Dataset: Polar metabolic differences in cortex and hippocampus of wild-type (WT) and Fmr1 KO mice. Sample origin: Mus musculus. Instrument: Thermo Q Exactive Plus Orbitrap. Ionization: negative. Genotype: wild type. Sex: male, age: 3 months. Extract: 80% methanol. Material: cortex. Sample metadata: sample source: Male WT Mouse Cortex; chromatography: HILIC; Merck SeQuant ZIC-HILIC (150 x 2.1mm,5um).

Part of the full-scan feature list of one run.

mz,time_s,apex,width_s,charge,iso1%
476.075,565,1.7e5,20,-,-
172.957,565,6.4e4,24,-,-
317.028,565,5.2e4,12,-,-
113.034,565,3.9e4,19,-,-
464.048,565,1.1e5,10,1,14
101.023,566,3.7e5,24,-,-
258.038,566,2.0e5,16,-,-
340.997,566,5.0e4,9,-,-
310.010,566,4.6e4,9,-,-
164.115,566,4.0e4,7,-,-
229.083,567,9.8e4,17,1,11
243.027,568,2.5e5,21,1,7
140.004,568,8.4e4,12,-,-
379.028,568,7.8e4,16,-,-
177.040,568,5.1e4,19,-,-
463.114,568,4.9e4,19,-,-
110.035,568,3.8e4,14,-,-
400.990,568,4.7e4,9,-,-
361.018,569,3.2e5,13,1,12
106.040,569,2.1e5,6,-,-
517.038,569,1.7e5,12,1,14
233.078,569,1.6e5,19,-,-
217.989,569,1.4e5,19,-,-
111.008,569,1.3e5,39,-,-
303.013,569,1.1e5,10,-,-
228.028,569,9.9e4,16,-,-
260.089,569,9.2e4,18,-,-
161.993,569,8.8e4,16,-,-
171.040,569,7.4e4,20,-,-
917.479,569,5.9e4,7,-,-
83.024,569,5.6e4,6,-,-
213.143,569,3.6e4,24,-,-
420.964,570,3.9e4,9,-,-
399.010,571,4.0e5,9,1,8
488.059,571,2.0e5,14,1,13
173.015,571,1.9e5,20,-,-
421.006,571,1.7e5,10,1,17
421.039,571,8.6e4,9,-,-
257.114,571,7.9e4,14,-,-
107.049,571,5.8e4,27,-,-
